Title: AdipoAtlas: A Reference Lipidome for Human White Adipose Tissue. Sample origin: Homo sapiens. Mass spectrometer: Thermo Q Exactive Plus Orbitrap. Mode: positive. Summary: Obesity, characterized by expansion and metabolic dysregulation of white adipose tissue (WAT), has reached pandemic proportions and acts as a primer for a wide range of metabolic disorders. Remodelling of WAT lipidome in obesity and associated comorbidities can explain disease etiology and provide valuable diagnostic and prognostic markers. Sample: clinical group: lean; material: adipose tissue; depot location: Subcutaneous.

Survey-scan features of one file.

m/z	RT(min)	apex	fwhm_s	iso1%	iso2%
195.138	1.25	6.3e5	25	-	-
207.138	1.25	5.6e5	12	-	-
207.099	1.25	5.4e5	11	-	-
149.060	1.26	1.3e6	10	13	-
238.178	1.26	8.3e5	9	16	-
227.128	1.26	8.2e5	23	15	-
214.095	1.26	7.9e5	11	-	-
200.165	1.26	7.3e5	12	-	-
211.097	1.26	6.8e5	10	-	-
232.154	1.26	6.6e5	10	-	-
207.164	1.26	5.4e5	7	-	-
211.054	1.27	3.3e6	9	11	6
187.065	1.27	1.2e6	12	-	-
139.112	1.27	5.9e5	24	-	-
216.196	1.27	2.1e6	8	13	-
145.122	1.27	2.1e6	8	9	-
121.065	1.27	1.1e6	11	-	-
300.202	1.27	5.9e5	3	-	-
133.086	1.28	3.0e6	23	8	-
179.027	1.28	8.8e5	11	-	-
225.160	1.28	8.7e5	11	-	-
266.173	1.29	1.4e6	10	-	-
252.217	1.29	1.0e6	7	-	-
219.174	1.29	9.7e5	17	-	-
264.232	1.29	7.8e5	17	-	-
214.084	1.31	7.9e5	12	-	-
245.194	1.31	6.6e5	10	-	-
326.085	1.32	1.4e6	9	21	34
214.095	1.33	6.4e5	32	-	-
226.180	1.33	4.3e6	10	15	-
265.204	1.33	5.0e5	4	-	-
225.069	1.34	4.6e6	10	11	-
171.149	1.34	1.1e6	13	-	-
244.191	1.35	4.6e6	10	-	-
194.067	1.37	2.3e6	11	-	-
164.040	1.37	2.1e6	9	9	5
116.053	1.37	1.1e6	11	-	-
206.079	1.37	8.1e5	8	12	-
197.154	1.38	4.9e5	19	-	-
206.076	1.39	7.8e5	9	-	-
267.001	1.40	1.2e6	22	18	47
205.074	1.40	6.9e5	6	-	-
306.243	1.40	6.8e5	13	-	-
236.162	1.40	1.0e6	12	14	-
214.180	1.41	3.3e6	14	15	-
471.073	1.41	1.9e6	8	22	47
205.085	1.41	5.7e5	7	-	-
205.075	1.43	5.3e5	4	-	-
239.085	1.44	6.5e5	10	15	-
214.084	1.44	6.2e5	4	-	-
277.128	1.44	5.9e5	13	-	-
246.243	1.46	6.1e5	11	19	-
261.110	1.47	8.2e5	13	-	-
239.128	1.49	1.6e6	13	16	-
214.084	1.49	7.6e5	6	-	-
441.788	1.50	9.8e5	16	60	-
163.075	1.51	1.8e6	14	-	-
251.162	1.51	1.1e6	10	13	-
223.096	1.52	7.7e5	17	-	-
100.076	1.53	5.1e6	6	-	-
308.028	1.53	2.4e6	22	-	-
193.159	1.53	1.5e6	18	17	-
211.169	1.53	1.3e6	20	-	-
310.026	1.53	9.4e5	22	-	-
214.084	1.56	6.0e5	12	-	-
175.148	1.57	7.6e5	18	16	-
219.095	1.59	1.4e6	11	-	-
299.121	1.60	3.3e6	12	21	-
149.023	1.60	2.1e6	16	-	-
100.076	1.61	5.3e6	5	-	-
268.188	1.65	5.1e5	17	13	-
266.152	1.68	1.4e6	18	17	10
273.254	1.69	8.9e5	17	21	-
245.128	1.71	1.0e6	13	16	-
141.066	1.71	9.3e5	13	-	-
252.217	1.74	6.5e5	11	-	-
100.076	1.77	4.9e6	4	-	-
214.084	1.77	5.8e5	9	-	-
235.190	1.78	1.4e6	11	18	-
146.980	1.82	4.2e6	66	-	-
167.013	1.82	1.0e6	54	-	-
214.084	1.84	6.0e5	9	-	-
225.196	1.88	1.9e6	11	15	-
226.123	1.93	2.6e6	13	17	2
214.095	1.94	6.9e5	19	-	-
214.084	1.98	5.8e5	10	-	-
384.772	2.00	7.3e5	27	-	-
299.183	2.01	1.3e6	13	14	-
114.092	2.01	9.2e5	18	-	-
100.076	2.03	5.6e6	11	-	-
322.259	2.03	9.3e5	13	17	-
233.175	2.04	3.8e6	12	14	-
102.092	2.04	2.1e6	25	-	-
255.157	2.04	1.9e6	12	13	-
286.144	2.04	1.2e6	18	18	-
249.206	2.04	1.4e6	12	-	-
100.076	2.10	5.6e6	8	-	-
331.002	2.10	1.5e6	15	11	12
119.086	2.10	9.6e5	4	-	-
249.185	2.10	6.1e5	20	-	-
327.008	2.12	5.0e6	15	10	93
119.086	2.13	1.4e6	2	-	-
251.000	2.13	7.4e5	13	-	-
119.086	2.16	1.8e6	2	-	-
339.154	2.17	8.0e5	12	-	-
214.084	2.17	6.3e5	10	-	-
103.956	2.19	1.2e6	69	-	-
343.295	2.19	1.0e6	11	22	-
311.185	2.21	8.0e5	13	18	-
214.084	2.21	6.2e5	7	-	-
119.086	2.23	3.1e6	4	-	-
135.080	2.23	7.1e5	8	-	-
135.080	2.29	9.3e5	3	-	-
177.055	2.29	6.3e5	82	-	-
119.086	2.30	4.7e6	5	10	-
274.274	2.30	1.4e6	15	-	-
172.170	2.31	9.7e5	11	-	-
250.119	2.32	4.7e6	13	14	-
114.092	2.33	9.5e5	11	-	-
419.240	2.34	5.3e5	13	30	-
119.086	2.36	5.4e6	4	11	-
214.084	2.39	7.6e5	9	-	-
118.065	2.40	2.3e6	676	-	-
461.273	2.41	3.0e6	15	14	2
417.218	2.41	1.9e6	16	-	-
125.986	2.41	1.5e6	184	-	-
167.013	2.41	1.1e6	224	6	-
120.089	2.41	6.7e5	3	-	-
135.080	2.42	1.4e6	12	12	-
438.197	2.42	9.4e5	13	-	-
116.053	2.42	6.6e5	14	-	-
453.167	2.43	2.3e6	15	24	7
281.138	2.43	2.2e6	15	16	-
437.193	2.44	3.6e6	15	-	-
214.084	2.45	6.5e5	7	-	-
256.227	2.46	8.7e5	18	-	-
120.089	2.47	5.7e5	4	-	-
214.084	2.48	5.5e5	8	-	-
214.095	2.50	7.2e5	36	-	-
337.104	2.54	6.2e5	15	23	-
100.076	2.55	5.7e6	7	-	-
149.060	2.55	2.4e6	15	9	-
315.123	2.55	1.4e6	15	20	-
332.149	2.55	9.7e5	15	-	-
245.111	2.59	1.3e6	11	16	6
288.290	2.61	5.4e5	30	20	-
214.084	2.61	5.2e5	9	-	-
209.190	2.66	1.1e6	13	15	-
219.174	2.66	6.9e5	18	-	-
153.127	2.66	6.2e5	13	-	-
135.117	2.66	6.2e5	18	14	-
237.185	2.66	5.3e5	47	-	-
214.084	2.67	5.4e5	9	-	-
100.076	2.68	5.4e6	6	-	-
214.095	2.70	6.5e5	16	-	-
358.201	2.74	5.7e5	15	21	-
191.179	2.77	1.1e6	23	16	-
214.084	2.79	6.0e5	6	-	-
288.253	2.87	5.2e5	14	19	-
311.126	2.88	6.5e5	14	14	-
332.279	2.88	5.1e5	16	-	-
461.251	2.93	7.7e5	14	29	-
214.095	2.93	6.1e5	11	-	-
456.295	2.93	6.0e5	13	28	-
376.306	2.94	5.9e5	15	21	-
214.084	2.95	6.4e5	7	-	-
325.201	3.04	1.4e6	13	21	-
214.084	3.08	6.6e5	7	-	-
100.076	3.12	5.5e6	6	-	-
327.078	3.17	1.4e6	12	-	-
214.085	3.18	6.6e5	8	-	-
214.084	3.24	6.5e5	11	-	-
266.150	3.25	1.0e6	12	-	-
288.253	3.27	1.0e6	12	-	-
310.235	3.28	7.7e5	11	-	-
214.095	3.30	7.7e5	22	-	-
291.195	3.31	8.2e5	12	20	-
214.085	3.37	5.8e5	3	-	-
331.188	3.38	5.0e5	13	22	-
214.084	3.38	7.0e5	5	-	-
100.076	3.40	5.2e6	5	-	-
244.227	3.44	1.8e6	11	18	-
249.185	3.46	1.3e6	14	18	-
222.121	3.46	5.9e5	12	-	-
277.180	3.48	1.7e6	12	18	-
322.238	3.48	9.0e5	11	21	-
221.117	3.49	4.3e6	12	-	-
161.096	3.49	7.6e5	13	15	-
203.107	3.50	6.7e5	12	-	-
214.094	3.50	5.0e5	11	15	-
214.095	3.50	7.3e5	28	10	-
146.980	3.51	3.8e6	105	-	-
214.084	3.55	6.0e5	9	-	-
163.075	3.59	4.0e6	14	-	-
233.211	3.59	1.2e6	11	18	-
452.322	3.59	9.4e5	13	26	-
305.168	3.59	7.8e5	13	20	-
411.258	3.59	7.6e5	12	19	-
365.136	3.59	6.3e5	13	24	-
343.154	3.60	2.6e6	14	22	-
